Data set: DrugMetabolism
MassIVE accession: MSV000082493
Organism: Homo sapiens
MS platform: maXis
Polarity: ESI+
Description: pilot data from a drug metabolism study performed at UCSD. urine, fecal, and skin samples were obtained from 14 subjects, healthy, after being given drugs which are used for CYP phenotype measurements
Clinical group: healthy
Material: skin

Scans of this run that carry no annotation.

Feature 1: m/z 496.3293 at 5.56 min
• 90.0606 ... 3
• 133.0801 ... 3
• 177.1100 ... 4
• 179.1508 ... 4
• 207.1743 ... 4
• 221.1496 ... 6
• 237.1881 ... 4
• 277.2151 ... 6
• 278.2177 ... 3
• 295.2238 ... 5
• 313.2166 ... 3
• 381.2774 ... 7
• 457.3694 ... 6
• 475.3895 ... 3
• 493.3309 ... 5
• 493.8484 ... 5
• 494.3498 ... 4
• 496.3302 ... 100

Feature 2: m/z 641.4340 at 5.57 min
• 175.1308 ... 1
• 186.1223 ... 2
• 302.2013 ... 1
• 325.2010 ... 6
• 337.1040 ... 5
• 338.1086 ... 2
• 363.1454 ... 2
• 389.2464 ... 2
• 405.2812 ... 1
• 503.3150 ... 2
• 623.4583 ... 2
• 638.3502 ... 2
• 638.4791 ... 1
• 638.5168 ... 2
• 639.3798 ... 2
• 639.4073 ... 3
• 639.4694 ... 4
• 641.4348 ... 100

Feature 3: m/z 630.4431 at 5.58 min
• 81.0284 ... 29
• 99.0762 ... 35
• 115.0725 ... 62
• 117.0880 ... 58
• 157.1029 ... 46
• 175.1342 ... 49
• 185.1149 ... 73
• 186.1227 ... 100
• 215.1454 ... 65
• 233.1731 ... 34
• 243.1584 ... 22
• 244.1665 ... 46
• 273.1863 ... 26
• 331.2132 ... 21
• 505.3328 ... 24
• 627.4039 ... 32
• 627.4497 ... 48
• 628.4520 ... 24

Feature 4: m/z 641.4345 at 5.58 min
• 115.0747 ... 3
• 117.0893 ... 2
• 134.0971 ... 3
• 139.1131 ... 2
• 175.1311 ... 2
• 325.1989 ... 7
• 337.1037 ... 4
• 487.3595 ... 2
• 621.4017 ... 2
• 637.9626 ... 2
• 638.3841 ... 3
• 638.5129 ... 2
• 638.9054 ... 2
• 639.3812 ... 6
• 639.4545 ... 7
• 639.5240 ... 2
• 639.8697 ... 2
• 641.4338 ... 100

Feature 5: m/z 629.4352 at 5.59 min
• 81.0265 ... 45
• 115.0723 ... 69
• 117.0876 ... 43
• 157.1033 ... 34
• 175.1361 ... 27
• 185.1149 ... 78
• 186.1251 ... 36
• 214.1365 ... 34
• 215.1437 ... 34
• 233.1745 ... 31
• 243.1551 ... 42
• 244.1633 ... 24
• 387.2377 ... 31
• 445.2766 ... 21
• 447.2996 ... 22
• 626.4241 ... 22
• 627.4034 ... 100
• 627.9049 ... 58

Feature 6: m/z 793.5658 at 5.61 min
• 127.1461 ... 1
• 184.0732 ... 2
• 310.2783 ... 1
• 337.1057 ... 3
• 471.3244 ... 2
• 477.3283 ... 1
• 477.3601 ... 1
• 485.3644 ... 1
• 533.3658 ... 2
• 773.5261 ... 1
• 775.5306 ... 4
• 776.5513 ... 1
• 789.5516 ... 5
• 789.6401 ... 2
• 790.5740 ... 5
• 791.5060 ... 4
• 791.5578 ... 4
• 793.5638 ... 100

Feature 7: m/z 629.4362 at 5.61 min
• 115.0719 ... 80
• 117.0848 ... 41
• 156.0946 ... 23
• 175.1338 ... 41
• 185.1170 ... 60
• 214.1369 ... 77
• 231.1632 ... 28
• 244.1674 ... 43
• 272.1801 ... 23
• 273.1905 ... 22
• 387.2326 ... 31
• 439.3621 ... 22
• 619.3941 ... 22
• 626.4128 ... 35
• 626.9159 ... 45
• 627.4043 ... 100
• 627.4451 ... 92
• 627.9041 ... 84

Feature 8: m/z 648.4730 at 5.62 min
• 108.0877 ... 8
• 115.0729 ... 10
• 117.0877 ... 67
• 118.0921 ... 10
• 137.1055 ... 21
• 157.1246 ... 9
• 175.1340 ... 55
• 204.1521 ... 12
• 232.9825 ... 11
• 233.1754 ... 28
• 262.1932 ... 12
• 278.9897 ... 32
• 337.1048 ... 100
• 338.1089 ... 14
• 409.1273 ... 9
• 641.4040 ... 12
• 645.3985 ... 9
• 645.4855 ... 20

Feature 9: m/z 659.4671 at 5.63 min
• 101.0921 ... 28
• 117.0884 ... 100
• 175.1310 ... 74
• 186.1231 ... 66
• 215.1432 ... 59
• 233.1741 ... 71
• 244.1650 ... 65
• 273.1885 ... 44
• 389.2504 ... 27
• 447.2950 ... 30
• 503.3009 ... 27
• 563.3729 ... 27
• 656.4339 ... 36
• 656.4636 ... 37
• 656.9507 ... 29
• 657.4212 ... 65
• 657.4695 ... 86
• 659.4675 ... 57

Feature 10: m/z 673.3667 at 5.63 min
• 337.1034 ... 4
• 407.2044 ... 12
• 583.3564 ... 4
• 617.3084 ... 5
• 663.4192 ... 4
• 669.4888 ... 6
• 670.4540 ... 100
• 670.5451 ... 6
• 670.9553 ... 95
• 671.0239 ... 7
• 671.0825 ... 4
• 671.4610 ... 57
• 673.3695 ... 78

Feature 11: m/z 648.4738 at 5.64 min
• 108.0830 ... 47
• 115.0715 ... 13
• 117.0891 ... 100
• 137.1059 ... 45
• 166.1276 ... 18
• 175.1317 ... 95
• 195.1465 ... 13
• 204.1537 ... 34
• 233.1750 ... 55
• 262.1972 ... 14
• 278.9934 ... 14
• 291.2150 ... 16
• 337.1061 ... 86
• 338.1063 ... 13
• 465.1910 ... 15
• 577.3094 ... 12
• 645.4393 ... 12
• 645.4853 ... 27

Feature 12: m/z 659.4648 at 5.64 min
• 81.0273 ... 25
• 99.0763 ... 23
• 117.0885 ... 100
• 157.1022 ... 47
• 175.1337 ... 53
• 186.1226 ... 87
• 215.1441 ... 57
• 233.1766 ... 37
• 244.1645 ... 45
• 273.1890 ... 23
• 302.7089 ... 32
• 447.2969 ... 22
• 656.5020 ... 29
• 656.5390 ... 27
• 657.4372 ... 40
• 657.4875 ... 47
• 657.9262 ... 22
• 659.4684 ... 35

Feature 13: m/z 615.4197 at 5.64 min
• 81.0299 ... 18
• 87.0400 ... 52
• 177.1142 ... 22
• 200.1178 ... 50
• 203.0137 ... 25
• 203.1241 ... 25
• 215.1806 ... 14
• 258.1623 ... 22
• 261.1699 ... 30
• 281.2487 ... 41
• 317.1690 ... 16
• 417.2442 ... 15
• 475.2843 ... 18
• 599.4307 ... 24
• 611.9370 ... 15
• 612.4142 ... 48
• 612.9165 ... 32
• 613.4457 ... 100

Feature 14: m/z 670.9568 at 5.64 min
• 85.1012 ... 3
• 117.0874 ... 4
• 186.1251 ... 6
• 215.1425 ... 5
• 244.1669 ... 6
• 366.1504 ... 3
• 663.4252 ... 6
• 663.4852 ... 3
• 667.4321 ... 12
• 667.5109 ... 19
• 667.7958 ... 4
• 667.8843 ... 4
• 667.9761 ... 3
• 668.3826 ... 5
• 668.5143 ... 22
• 669.3849 ... 5
• 669.4557 ... 9
• 670.9565 ... 100

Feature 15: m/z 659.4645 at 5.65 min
• 81.0270 ... 17
• 99.0784 ... 20
• 115.0728 ... 21
• 117.0884 ... 85
• 157.1023 ... 28
• 175.1330 ... 51
• 186.1247 ... 100
• 215.1457 ... 83
• 233.1755 ... 44
• 244.1677 ... 47
• 273.1870 ... 42
• 291.2173 ... 19
• 389.2517 ... 21
• 447.2972 ... 19
• 505.3322 ... 17
• 621.4174 ... 18
• 656.5352 ... 13
• 657.4717 ... 21

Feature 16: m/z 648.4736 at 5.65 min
• 87.0408 ... 21
• 99.0774 ... 12
• 101.0935 ... 13
• 108.0832 ... 61
• 115.0740 ... 16
• 117.0887 ... 98
• 137.1049 ... 63
• 157.1207 ... 13
• 166.1255 ... 32
• 175.1326 ... 100
• 204.1535 ... 44
• 233.1743 ... 44
• 278.9907 ... 16
• 291.2190 ... 29
• 337.1059 ... 64
• 338.1068 ... 14
• 349.2526 ... 12
• 645.4781 ... 21

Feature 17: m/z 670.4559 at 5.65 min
• 89.0564 ... 1
• 175.1299 ... 2
• 186.1191 ... 1
• 215.1461 ... 2
• 233.1775 ... 1
• 325.2043 ... 2
• 365.1396 ... 2
• 389.7694 ... 1
• 407.2062 ... 2
• 663.4267 ... 2
• 667.3774 ... 5
• 667.5001 ... 10
• 667.7899 ... 2
• 667.9736 ... 2
• 668.1303 ... 3
• 668.3901 ... 2
• 668.4816 ... 6
• 670.4540 ... 100

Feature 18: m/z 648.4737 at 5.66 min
• 99.0782 ... 14
• 101.0928 ... 11
• 108.0834 ... 57
• 115.0730 ... 20
• 117.0883 ... 59
• 137.1045 ... 44
• 157.1196 ... 11
• 166.1262 ... 49
• 175.1324 ... 100
• 176.1358 ... 9
• 195.1482 ... 16
• 204.1546 ... 36
• 224.1683 ... 8
• 233.1744 ... 60
• 262.1964 ... 14
• 291.2162 ... 24
• 337.1056 ... 37
• 645.4866 ... 11

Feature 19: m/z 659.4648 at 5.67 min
• 81.0264 ... 40
• 99.0769 ... 24
• 115.0732 ... 18
• 117.0890 ... 93
• 157.1031 ... 43
• 175.1325 ... 59
• 186.1237 ... 100
• 215.1452 ... 81
• 233.1741 ... 34
• 244.1666 ... 52
• 273.1857 ... 38
• 313.2008 ... 17
• 389.2518 ... 27
• 447.2917 ... 42
• 505.3377 ... 28
• 563.3774 ... 31
• 621.4164 ... 16
• 657.4851 ... 34

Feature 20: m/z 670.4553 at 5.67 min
• 117.0900 ... 1
• 186.1277 ... 2
• 215.1483 ... 3
• 325.1975 ... 2
• 345.1543 ... 1
• 399.2982 ... 1
• 401.2195 ... 1
• 563.3704 ... 1
• 663.4196 ... 1
• 667.3737 ... 1
• 667.4489 ... 4
• 667.5089 ... 7
• 667.7839 ... 2
• 667.9197 ... 1
• 667.9787 ... 2
• 668.3938 ... 1
• 668.5039 ... 5
• 670.4570 ... 100

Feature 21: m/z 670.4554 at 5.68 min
• 175.1353 ... 2
• 186.1233 ... 2
• 215.1472 ... 1
• 302.2100 ... 1
• 325.2062 ... 1
• 331.2220 ... 1
• 366.1320 ... 2
• 663.4124 ... 3
• 663.9120 ... 2
• 667.3826 ... 2
• 667.4456 ... 5
• 667.5116 ... 8
• 667.7924 ... 2
• 667.9894 ... 2
• 668.1213 ... 2
• 668.4794 ... 4
• 668.5131 ... 3
• 670.4554 ... 100

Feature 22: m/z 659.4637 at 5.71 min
• 81.0282 ... 44
• 101.0928 ... 24
• 115.0726 ... 89
• 117.0883 ... 85
• 157.1027 ... 46
• 157.1236 ... 27
• 175.1308 ... 72
• 185.1147 ... 64
• 186.1221 ... 100
• 214.1360 ... 48
• 215.1446 ... 96
• 233.1718 ... 24
• 243.1571 ... 34
• 244.1648 ... 52
• 273.1837 ... 40
• 389.2493 ... 29
• 447.2974 ... 46
• 657.4873 ... 66

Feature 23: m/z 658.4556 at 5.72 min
• 81.0261 ... 34
• 99.0785 ... 31
• 115.0737 ... 74
• 117.0895 ... 55
• 175.1311 ... 41
• 185.1166 ... 100
• 186.1241 ... 65
• 214.1371 ... 25
• 215.1454 ... 38
• 243.1561 ... 38
• 244.1673 ... 29
• 387.2361 ... 22
• 389.2493 ... 22
• 447.2938 ... 44
• 505.3303 ... 26
• 655.4338 ... 79
• 655.9367 ... 40
• 656.4372 ... 34

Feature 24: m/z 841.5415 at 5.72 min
• 175.1346 ... 1
• 471.3192 ... 1
• 489.3365 ... 1
• 533.3662 ... 9
• 534.3738 ... 4
• 577.3981 ... 2
• 578.3990 ... 2
• 639.3336 ... 1
• 820.5616 ... 1
• 837.4736 ... 1
• 837.5871 ... 3
• 838.4963 ... 2
• 838.5968 ... 1
• 838.6786 ... 2
• 839.0633 ... 1
• 839.5330 ... 4
• 839.5841 ... 6
• 841.5395 ... 100

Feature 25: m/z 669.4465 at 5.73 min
• 85.0999 ... 6
• 115.0719 ... 6
• 133.0844 ... 6
• 175.1314 ... 5
• 227.1290 ... 6
• 325.1973 ... 5
• 401.2874 ... 6
• 402.2919 ... 9
• 446.3176 ... 8
• 483.3679 ... 7
• 663.4216 ... 6
• 665.4368 ... 17
• 666.3694 ... 6
• 666.4448 ... 38
• 667.3819 ... 9
• 667.4559 ... 50
• 667.7842 ... 12
• 669.4490 ... 100

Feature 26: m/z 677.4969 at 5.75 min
• 99.0776 ... 9
• 108.0828 ... 29
• 117.0880 ... 67
• 137.1054 ... 21
• 157.1196 ... 12
• 166.1268 ... 34
• 175.1330 ... 56
• 204.1519 ... 21
• 233.1744 ... 46
• 291.2165 ... 12
• 311.2991 ... 13
• 337.1033 ... 35
• 365.1373 ... 63
• 366.1447 ... 11
• 674.4083 ... 82
• 674.9114 ... 100
• 675.4118 ... 40
• 675.4982 ... 10

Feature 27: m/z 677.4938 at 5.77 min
• 99.0763 ... 21
• 108.0826 ... 41
• 115.0729 ... 24
• 117.0877 ... 79
• 137.1060 ... 42
• 166.1274 ... 22
• 175.1320 ... 98
• 195.1491 ... 15
• 204.1532 ... 29
• 233.1746 ... 68
• 291.2171 ... 28
• 337.1027 ... 19
• 365.1378 ... 56
• 366.1430 ... 16
• 674.4102 ... 100
• 674.4896 ... 20
• 674.9117 ... 55
• 675.4117 ... 30

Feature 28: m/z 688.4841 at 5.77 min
• 117.0897 ... 86
• 157.1006 ... 45
• 175.1325 ... 100
• 186.1228 ... 99
• 215.1447 ... 84
• 233.1742 ... 50
• 234.1766 ... 26
• 244.1652 ... 81
• 273.1872 ... 68
• 291.2174 ... 32
• 302.2094 ... 54
• 389.2523 ... 40
• 447.2952 ... 39
• 505.3330 ... 33
• 563.3853 ... 34
• 621.4184 ... 36
• 679.4678 ... 36
• 685.4169 ... 34

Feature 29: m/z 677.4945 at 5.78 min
• 99.0764 ... 19
• 101.0930 ... 16
• 108.0831 ... 50
• 115.0728 ... 18
• 117.0891 ... 98
• 137.1052 ... 66
• 166.1260 ... 38
• 175.1327 ... 93
• 195.1477 ... 18
• 204.1533 ... 35
• 233.1749 ... 100
• 262.1955 ... 28
• 291.2148 ... 30
• 337.1034 ... 17
• 365.1356 ... 36
• 674.4116 ... 69
• 674.9118 ... 51
• 675.4183 ... 35

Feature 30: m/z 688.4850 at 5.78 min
• 81.0272 ... 26
• 99.0762 ... 20
• 117.0885 ... 75
• 175.1321 ... 64
• 186.1236 ... 100
• 215.1450 ... 72
• 233.1749 ... 19
• 244.1662 ... 35
• 273.1883 ... 30
• 302.2074 ... 26
• 389.2550 ... 30
• 447.2950 ... 37
• 505.3326 ... 24
• 563.3788 ... 26
• 621.4190 ... 23
• 685.3974 ... 23
• 686.4454 ... 64
• 686.9523 ... 45

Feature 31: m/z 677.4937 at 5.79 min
• 99.0760 ... 26
• 101.0927 ... 12
• 108.0830 ... 56
• 115.0728 ... 30
• 117.0884 ... 71
• 137.1051 ... 39
• 157.1215 ... 27
• 166.1269 ... 40
• 175.1317 ... 100
• 195.1485 ... 16
• 204.1529 ... 36
• 233.1741 ... 86
• 262.1950 ... 25
• 291.2184 ... 28
• 349.2619 ... 14
• 365.1358 ... 26
• 674.4073 ... 33
• 674.9081 ... 25

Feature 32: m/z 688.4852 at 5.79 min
• 117.0883 ... 27
• 157.1027 ... 11
• 175.1317 ... 16
• 186.1237 ... 32
• 215.1438 ... 22
• 233.1760 ... 8
• 244.1664 ... 21
• 273.1882 ... 17
• 302.2073 ... 7
• 389.2522 ... 10
• 447.2948 ... 16
• 505.3378 ... 9
• 563.3757 ... 9
• 621.4169 ... 9
• 679.4612 ... 6
• 680.4631 ... 6
• 686.4494 ... 100
• 686.9517 ... 70

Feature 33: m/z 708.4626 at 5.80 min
• 108.0823 ... 2
• 133.0836 ... 6
• 137.1043 ... 4
• 175.1323 ... 3
• 177.1090 ... 2
• 233.1784 ... 2
• 323.0895 ... 3
• 365.1362 ... 7
• 367.1090 ... 3
• 445.3145 ... 5
• 446.3177 ... 3
• 689.4977 ... 3
• 697.4619 ... 2
• 705.4603 ... 3
• 705.5004 ... 2
• 705.9847 ... 9
• 706.4829 ... 9
• 708.4639 ... 100

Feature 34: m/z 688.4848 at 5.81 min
• 81.0267 ... 9
• 99.0776 ... 8
• 115.0729 ... 9
• 117.0883 ... 18
• 157.1016 ... 13
• 157.1200 ... 8
• 175.1321 ... 19
• 186.1228 ... 28
• 215.1454 ... 21
• 233.1754 ... 12
• 244.1678 ... 23
• 273.1862 ... 17
• 302.2078 ... 7
• 389.2530 ... 11
• 447.2940 ... 11
• 505.3335 ... 8
• 686.4502 ... 100
• 686.9509 ... 74

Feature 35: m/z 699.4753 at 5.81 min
• 81.0267 ... 1
• 87.0407 ... 1
• 117.0906 ... 1
• 157.1026 ... 2
• 175.1318 ... 2
• 215.1458 ... 2
• 233.1808 ... 1
• 244.1675 ... 1
• 302.2091 ... 1
• 505.3381 ... 1
• 603.4084 ... 1
• 696.4271 ... 9
• 696.9257 ... 8
• 696.9996 ... 3
• 697.4414 ... 3
• 697.4985 ... 3
• 697.9356 ... 1
• 699.4759 ... 100

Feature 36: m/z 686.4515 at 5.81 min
• 115.0723 ... 10
• 117.0878 ... 30
• 157.1031 ... 12
• 175.1329 ... 16
• 185.1133 ... 16
• 186.1229 ... 28
• 215.1460 ... 26
• 233.1743 ... 10
• 244.1649 ... 18
• 273.1860 ... 14
• 389.2518 ... 12
• 447.2927 ... 18
• 505.3354 ... 12
• 563.3766 ... 12
• 621.4179 ... 12
• 679.4632 ... 10
• 684.4770 ... 9
• 686.4489 ... 100

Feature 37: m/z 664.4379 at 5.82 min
• 87.0406 ... 1
• 89.0569 ... 3
• 133.0851 ... 3
• 137.1039 ... 1
• 175.1292 ... 1
• 177.1111 ... 3
• 210.1161 ... 2
• 265.1635 ... 1
• 323.0856 ... 5
• 358.2707 ... 2
• 365.1393 ... 2
• 401.2874 ... 6
• 402.2913 ... 2
• 463.2473 ... 2
• 653.4426 ... 2
• 661.9540 ... 5
• 662.4521 ... 11
• 664.4377 ... 100

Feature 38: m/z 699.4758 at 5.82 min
• 117.0835 ... 1
• 133.0840 ... 1
• 186.1233 ... 2
• 227.1219 ... 1
• 273.1849 ... 3
• 302.2045 ... 1
• 329.1927 ... 1
• 349.2780 ... 1
• 687.4778 ... 1
• 696.4188 ... 13
• 696.4985 ... 2
• 696.9255 ... 10
• 696.9993 ... 2
• 697.4261 ... 4
• 697.4876 ... 4
• 697.9329 ... 1
• 697.9700 ... 2
• 699.4756 ... 100

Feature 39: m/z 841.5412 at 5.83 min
• 323.0829 ... 2
• 367.1140 ... 2
• 411.1403 ... 4
• 427.3079 ... 1
• 445.3116 ... 2
• 471.3286 ... 2
• 489.3368 ... 6
• 490.3456 ... 2
• 533.3712 ... 4
• 551.2991 ... 2
• 595.3192 ... 2
• 820.5649 ... 1
• 821.5551 ... 1
• 837.5601 ... 1
• 838.5853 ... 1
• 839.5170 ... 2
• 839.5795 ... 2
• 841.5402 ... 100

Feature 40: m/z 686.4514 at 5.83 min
• 81.0273 ... 21
• 115.0720 ... 25
• 117.0879 ... 32
• 157.1023 ... 27
• 175.1320 ... 36
• 185.1158 ... 41
• 186.1235 ... 55
• 214.1393 ... 22
• 215.1434 ... 36
• 233.1752 ... 23
• 243.1579 ... 25
• 244.1659 ... 43
• 273.1885 ... 30
• 389.2527 ... 20
• 447.2932 ... 28
• 505.3339 ... 18
• 621.4175 ... 24
• 686.4479 ... 100

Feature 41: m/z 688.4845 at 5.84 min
• 115.0723 ... 36
• 117.0887 ... 46
• 157.1035 ... 26
• 175.1329 ... 30
• 185.1160 ... 43
• 186.1224 ... 50
• 214.1363 ... 38
• 215.1452 ... 27
• 233.1737 ... 25
• 244.1662 ... 42
• 273.1857 ... 22
• 389.2515 ... 19
• 447.2951 ... 32
• 505.3331 ... 22
• 563.3748 ... 19
• 686.4487 ... 100
• 686.9491 ... 77
• 688.4835 ... 20

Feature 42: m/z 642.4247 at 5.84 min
• 87.0393 ... 2
• 89.0568 ... 3
• 101.0575 ... 5
• 117.0878 ... 4
• 133.0838 ... 2
• 137.1048 ... 2
• 144.0738 ... 3
• 175.1315 ... 5
• 177.1112 ... 5
• 221.1421 ... 2
• 254.1428 ... 2
• 337.1052 ... 4
• 459.2661 ... 2
• 503.3032 ... 3
• 639.4239 ... 2
• 639.9487 ... 4
• 640.4453 ... 5
• 642.4247 ... 100

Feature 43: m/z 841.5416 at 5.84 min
• 233.1776 ... 1
• 323.0900 ... 1
• 367.1147 ... 1
• 383.2775 ... 1
• 411.1406 ... 3
• 445.3116 ... 2
• 446.3186 ... 1
• 471.3309 ... 1
• 489.3420 ... 6
• 490.3383 ... 1
• 533.3702 ... 4
• 534.3703 ... 1
• 551.2896 ... 1
• 820.5562 ... 1
• 821.5627 ... 1
• 839.5269 ... 2
• 839.5908 ... 1
• 841.5405 ... 100

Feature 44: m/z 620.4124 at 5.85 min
• 245.9386 ... 5
• 247.9325 ... 5
• 269.9367 ... 4
• 287.9483 ... 5
• 331.9535 ... 6
• 351.9609 ... 4
• 357.2638 ... 5
• 393.9683 ... 8
• 413.9750 ... 5
• 415.9756 ... 5
• 455.9903 ... 8
• 475.9892 ... 8
• 477.9903 ... 14
• 540.0063 ... 35
• 541.0118 ... 4
• 558.0157 ... 18
• 618.4304 ... 5
• 620.4127 ... 100

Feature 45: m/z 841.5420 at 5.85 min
• 323.0882 ... 2
• 367.1148 ... 2
• 401.2892 ... 1
• 411.1417 ... 1
• 427.3009 ... 1
• 445.3151 ... 2
• 446.3184 ... 1
• 471.3266 ... 1
• 489.3396 ... 5
• 490.3519 ... 1
• 533.3656 ... 2
• 534.3802 ... 1
• 551.3033 ... 1
• 820.5649 ... 2
• 821.5714 ... 1
• 839.5203 ... 1
• 839.5917 ... 2
• 841.5392 ... 100

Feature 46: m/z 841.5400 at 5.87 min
• 357.2614 ... 1
• 367.1130 ... 2
• 383.2777 ... 1
• 401.2933 ... 1
• 411.1414 ... 2
• 445.3138 ... 2
• 446.3158 ... 1
• 489.3392 ... 5
• 490.3433 ... 1
• 507.2750 ... 1
• 533.3706 ... 1
• 551.2936 ... 2
• 595.3234 ... 1
• 820.5571 ... 1
• 821.5593 ... 1
• 839.5394 ... 2
• 839.5901 ... 2
• 841.5392 ... 100

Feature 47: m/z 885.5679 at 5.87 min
• 323.0859 ... 1
• 357.2581 ... 1
• 367.1170 ... 1
• 411.1387 ... 3
• 439.3592 ... 3
• 445.3221 ... 1
• 455.1577 ... 1
• 489.3406 ... 4
• 490.3543 ... 1
• 533.3653 ... 4
• 534.3773 ... 1
• 551.3021 ... 1
• 577.3929 ... 1
• 595.3172 ... 1
• 864.5856 ... 2
• 865.5883 ... 1
• 883.5980 ... 2
• 885.5658 ... 100

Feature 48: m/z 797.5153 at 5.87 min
• 313.2379 ... 1
• 323.0855 ... 1
• 367.1113 ... 3
• 383.2714 ... 1
• 401.2948 ... 1
• 411.1380 ... 2
• 427.3033 ... 1
• 445.3131 ... 3
• 489.3377 ... 5
• 490.3460 ... 1
• 507.2683 ... 1
• 533.3607 ... 1
• 551.2968 ... 1
• 776.5311 ... 1
• 777.5350 ... 1
• 793.5798 ... 1
• 795.5193 ... 2
• 797.5140 ... 100

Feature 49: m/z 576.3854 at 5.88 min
• 87.0405 ... 2
• 89.0561 ... 4
• 133.0799 ... 4
• 146.0912 ... 2
• 166.0915 ... 2
• 175.0968 ... 1
• 177.1118 ... 2
• 210.1177 ... 3
• 221.1356 ... 1
• 254.1488 ... 1
• 299.2577 ... 1
• 337.1026 ... 2
• 437.2336 ... 1
• 565.3918 ... 3
• 565.8881 ... 2
• 573.9073 ... 3
• 574.4036 ... 1
• 576.3859 ... 100

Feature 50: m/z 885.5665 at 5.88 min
• 323.0877 ... 1
• 357.2574 ... 2
• 367.1158 ... 3
• 401.2904 ... 2
• 411.1404 ... 1
• 427.3072 ... 1
• 439.3597 ... 1
• 445.3133 ... 2
• 455.1627 ... 1
• 463.2447 ... 1
• 471.3295 ... 2
• 489.3426 ... 5
• 490.3434 ... 1
• 508.2743 ... 1
• 533.3679 ... 4
• 577.4009 ... 1
• 864.5771 ... 2
• 885.5674 ... 100

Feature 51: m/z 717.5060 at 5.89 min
• 99.0778 ... 27
• 115.0713 ... 20
• 117.0872 ... 100
• 157.1013 ... 26
• 157.1175 ... 21
• 175.1323 ... 52
• 186.1236 ... 93
• 215.1447 ... 71
• 233.1755 ... 36
• 244.1665 ... 50
• 273.1869 ... 59
• 302.2076 ... 35
• 389.2498 ... 25
• 447.2940 ... 32
• 505.3328 ... 27
• 621.4185 ... 22
• 715.5350 ... 30
• 717.5036 ... 20

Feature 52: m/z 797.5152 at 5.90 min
• 279.0582 ... 1
• 323.0879 ... 2
• 357.2608 ... 1
• 367.1127 ... 3
• 383.2761 ... 2
• 401.2885 ... 3
• 411.1403 ... 2
• 445.3156 ... 6
• 446.3159 ... 1
• 463.2401 ... 1
• 489.3397 ... 5
• 507.2697 ... 1
• 551.2919 ... 1
• 776.5331 ... 1
• 777.5400 ... 1
• 795.5297 ... 1
• 795.5867 ... 1
• 797.5139 ... 100

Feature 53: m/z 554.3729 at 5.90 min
• 85.0930 ... 3
• 89.0551 ... 4
• 133.0818 ... 4
• 166.0902 ... 3
• 177.1126 ... 5
• 189.1112 ... 3
• 239.2337 ... 4
• 254.1437 ... 3
• 277.2166 ... 13
• 295.2258 ... 11
• 296.2342 ... 3
• 417.2442 ... 3
• 471.3697 ... 3
• 543.3795 ... 4
• 550.6245 ... 3
• 551.6320 ... 23
• 552.6365 ... 5
• 554.3724 ... 100

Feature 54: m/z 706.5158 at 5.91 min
• 87.0409 ... 15
• 99.0773 ... 23
• 101.0918 ... 18
• 108.0833 ... 58
• 115.0728 ... 29
• 117.0883 ... 84
• 137.1051 ... 46
• 157.1193 ... 29
• 166.1275 ... 51
• 175.1320 ... 100
• 204.1525 ... 43
• 233.1759 ... 75
• 262.1959 ... 45
• 291.2190 ... 30
• 349.2643 ... 15
• 365.1381 ... 15
• 401.2875 ... 29
• 703.5355 ... 15

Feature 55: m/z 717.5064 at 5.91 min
• 81.0269 ... 39
• 99.0775 ... 36
• 115.0728 ... 23
• 117.0890 ... 76
• 157.1019 ... 46
• 175.1314 ... 69
• 186.1235 ... 93
• 215.1438 ... 100
• 233.1737 ... 42
• 244.1660 ... 67
• 273.1889 ... 70
• 302.2052 ... 28
• 389.2532 ... 51
• 447.2936 ... 64
• 505.3360 ... 47
• 563.3769 ... 37
• 621.4211 ... 29
• 679.4626 ... 33

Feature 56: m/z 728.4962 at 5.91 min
• 99.0740 ... 1
• 117.0899 ... 2
• 137.1051 ... 2
• 175.1315 ... 2
• 244.1662 ... 3
• 273.1918 ... 2
• 273.2437 ... 2
• 337.1070 ... 8
• 447.2940 ... 2
• 459.2667 ... 1
• 724.4745 ... 2
• 724.9600 ... 3
• 725.4314 ... 2
• 725.4858 ... 3
• 725.5281 ... 2
• 726.0211 ... 4
• 726.5036 ... 2
• 728.4969 ... 100

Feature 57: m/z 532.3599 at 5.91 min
• 85.0980 ... 2
• 89.0541 ... 2
• 133.0829 ... 3
• 144.0753 ... 1
• 177.1108 ... 3
• 299.2893 ... 1
• 393.2086 ... 3
• 417.2605 ... 2
• 431.7632 ... 1
• 461.2632 ... 2
• 473.3177 ... 3
• 521.8597 ... 1
• 529.2816 ... 1
• 529.3762 ... 1
• 529.8904 ... 2
• 530.2147 ... 1
• 530.3836 ... 2
• 532.3591 ... 100

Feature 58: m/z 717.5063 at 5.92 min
• 99.0762 ... 24
• 115.0734 ... 30
• 117.0886 ... 78
• 157.1022 ... 39
• 157.1207 ... 24
• 175.1325 ... 63
• 186.1231 ... 100
• 215.1442 ... 82
• 233.1744 ... 44
• 244.1662 ... 64
• 273.1866 ... 51
• 302.2106 ... 37
• 389.2523 ... 35
• 447.2937 ... 47
• 505.3346 ... 40
• 563.3743 ... 37
• 621.4131 ... 37
• 679.4607 ... 29

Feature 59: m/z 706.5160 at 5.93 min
• 87.0399 ... 24
• 99.0780 ... 19
• 101.0933 ... 13
• 108.0830 ... 67
• 115.0732 ... 27
• 117.0884 ... 95
• 137.1042 ... 63
• 157.1212 ... 27
• 166.1265 ... 29
• 175.1328 ... 100
• 195.1488 ... 26
• 204.1543 ... 52
• 233.1750 ... 99
• 262.1977 ... 28
• 291.2176 ... 45
• 367.2711 ... 17
• 401.2867 ... 16
• 687.4750 ... 14

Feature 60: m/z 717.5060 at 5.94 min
• 81.0269 ... 33
• 115.0719 ... 49
• 117.0883 ... 81
• 157.1014 ... 47
• 175.1319 ... 62
• 185.1135 ... 35
• 186.1237 ... 100
• 215.1445 ... 87
• 233.1747 ... 50
• 244.1670 ... 68
• 273.1871 ... 75
• 302.2088 ... 48
• 389.2531 ... 43
• 447.2949 ... 58
• 505.3344 ... 53
• 563.3762 ... 38
• 621.4177 ... 37
• 679.4581 ... 37

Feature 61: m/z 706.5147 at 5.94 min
• 87.0400 ... 14
• 99.0774 ... 16
• 101.0931 ... 13
• 108.0828 ... 59
• 115.0733 ... 29
• 117.0885 ... 70
• 137.1048 ... 38
• 157.1207 ... 18
• 166.1264 ... 28
• 175.1323 ... 100
• 176.1367 ... 11
• 195.1479 ... 21
• 204.1536 ... 47
• 233.1751 ... 75
• 262.1964 ... 33
• 291.2186 ... 26
• 349.2572 ... 12
• 425.3083 ... 12

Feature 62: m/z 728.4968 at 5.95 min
• 117.0890 ... 4
• 133.0833 ... 2
• 141.1628 ... 2
• 175.1325 ... 2
• 186.1221 ... 2
• 195.1465 ... 2
• 233.1770 ... 2
• 415.2459 ... 2
• 563.3773 ... 2
• 591.3505 ... 2
• 725.4258 ... 3
• 725.4672 ... 2
• 725.5027 ... 2
• 726.0195 ... 4
• 726.4730 ... 1
• 726.5248 ... 2
• 726.9815 ... 2
• 728.4975 ... 100

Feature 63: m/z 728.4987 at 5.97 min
• 117.0886 ... 3
• 141.1595 ... 2
• 157.1042 ... 2
• 215.1481 ... 5
• 229.2181 ... 2
• 233.1749 ... 3
• 273.1869 ... 2
• 273.2435 ... 2
• 302.2102 ... 2
• 389.2507 ... 2
• 447.2966 ... 2
• 505.3317 ... 3
• 725.4343 ... 3
• 725.4987 ... 2
• 726.0229 ... 2
• 726.4905 ... 4
• 726.9750 ... 2
• 728.4958 ... 100

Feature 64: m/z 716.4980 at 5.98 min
• 81.0268 ... 21
• 99.0774 ... 19
• 115.0730 ... 30
• 117.0888 ... 47
• 157.1024 ... 24
• 175.1332 ... 34
• 185.1168 ... 32
• 186.1238 ... 74
• 215.1442 ... 38
• 233.1757 ... 20
• 243.1594 ... 25
• 244.1654 ... 43
• 273.1862 ... 20
• 447.2949 ... 23
• 505.3340 ... 22
• 713.4756 ... 100
• 713.9727 ... 83
• 714.4772 ... 34

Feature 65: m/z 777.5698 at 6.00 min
• 85.0967 ... 1
• 141.1613 ... 1
• 185.1894 ... 1
• 229.2148 ... 1
• 273.2435 ... 1
• 459.2738 ... 1
• 635.3736 ... 2
• 773.6144 ... 1
• 775.5319 ... 26
• 777.5681 ... 100

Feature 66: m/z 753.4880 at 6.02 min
• 157.1199 ... 1
• 279.0618 ... 1
• 323.0905 ... 4
• 339.2493 ... 1
• 357.2558 ... 2
• 367.1138 ... 1
• 401.2883 ... 4
• 402.2911 ... 1
• 419.2139 ... 1
• 445.3096 ... 2
• 446.3204 ... 2
• 732.5131 ... 1
• 749.4835 ... 1
• 750.4779 ... 1
• 750.5298 ... 1
• 751.4369 ... 1
• 751.5282 ... 3
• 753.4882 ... 100

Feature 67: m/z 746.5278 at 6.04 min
• 99.0771 ... 48
• 117.0882 ... 93
• 157.1011 ... 30
• 157.1214 ... 28
• 175.1304 ... 70
• 186.1242 ... 100
• 215.1454 ... 93
• 233.1766 ... 43
• 244.1652 ... 79
• 273.1859 ... 52
• 302.2107 ... 27
• 331.2291 ... 28
• 389.2519 ... 40
• 447.2922 ... 61
• 505.3339 ... 40
• 563.3770 ... 29
• 621.4200 ... 30
• 731.5084 ... 26

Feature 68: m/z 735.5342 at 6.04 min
• 87.0406 ... 7
• 99.0769 ... 7
• 101.0934 ... 7
• 108.0830 ... 24
• 115.0732 ... 9
• 117.0881 ... 28
• 137.1043 ... 15
• 157.1200 ... 11
• 166.1261 ... 14
• 175.1322 ... 41
• 204.1537 ... 21
• 233.1749 ... 32
• 262.1952 ... 5
• 291.2166 ... 12
• 320.2360 ... 7
• 425.3100 ... 8
• 732.5110 ... 8
• 733.5438 ... 100

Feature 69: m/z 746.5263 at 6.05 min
• 115.0727 ... 28
• 117.0885 ... 64
• 157.1020 ... 31
• 157.1191 ... 26
• 175.1307 ... 53
• 186.1225 ... 100
• 215.1451 ... 79
• 233.1752 ... 28
• 244.1663 ... 65
• 273.1885 ... 59
• 302.2092 ... 47
• 389.2534 ... 40
• 447.2934 ... 46
• 505.3368 ... 42
• 563.3731 ... 31
• 621.4203 ... 25
• 679.4600 ... 24
• 737.4984 ... 25

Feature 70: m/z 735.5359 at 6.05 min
• 87.0398 ... 25
• 99.0769 ... 25
• 101.0925 ... 23
• 108.0830 ... 56
• 115.0732 ... 36
• 117.0885 ... 98
• 137.1046 ... 60
• 157.1206 ... 41
• 166.1262 ... 52
• 175.1317 ... 100
• 195.1481 ... 24
• 204.1535 ... 54
• 233.1752 ... 100
• 262.1968 ... 39
• 291.2157 ... 40
• 425.3097 ... 23
• 732.5082 ... 19
• 733.5430 ... 65

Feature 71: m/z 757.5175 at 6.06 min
• 117.0882 ... 2
• 215.1439 ... 1
• 233.1764 ... 1
• 244.1632 ... 1
• 323.0836 ... 2
• 367.1134 ... 1
• 389.2527 ... 2
• 401.2874 ... 3
• 445.3124 ... 3
• 753.4880 ... 20
• 754.4914 ... 30
• 755.0358 ... 4
• 755.4987 ... 10
• 757.5158 ... 100

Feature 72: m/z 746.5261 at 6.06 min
• 101.0934 ... 21
• 115.0725 ... 28
• 117.0885 ... 57
• 157.1020 ... 38
• 157.1209 ... 23
• 175.1321 ... 47
• 185.1153 ... 27
• 186.1237 ... 100
• 215.1449 ... 82
• 233.1743 ... 36
• 244.1660 ... 82
• 273.1880 ... 55
• 302.2085 ... 42
• 389.2530 ... 30
• 447.2937 ... 38
• 505.3367 ... 33
• 563.3773 ... 29
• 621.4167 ... 30

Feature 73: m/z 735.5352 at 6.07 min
• 87.0397 ... 18
• 99.0771 ... 27
• 108.0830 ... 69
• 115.0727 ... 41
• 117.0883 ... 86
• 137.1049 ... 53
• 157.1212 ... 24
• 166.1273 ... 45
• 175.1326 ... 100
• 195.1479 ... 28
• 204.1536 ... 52
• 233.1751 ... 99
• 262.1952 ... 37
• 291.2182 ... 43
• 349.2569 ... 14
• 425.3125 ... 14
• 732.5088 ... 18
• 733.5380 ... 20

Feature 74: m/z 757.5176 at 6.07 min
• 117.0885 ... 2
• 186.1239 ... 1
• 215.1454 ... 1
• 244.1668 ... 2
• 302.2065 ... 1
• 323.0901 ... 1
• 357.2643 ... 1
• 401.2885 ... 2
• 402.2941 ... 1
• 621.4156 ... 1
• 679.4594 ... 1
• 753.4885 ... 13
• 754.4914 ... 20
• 755.0389 ... 5
• 755.4966 ... 7
• 755.5365 ... 5
• 757.5165 ... 100
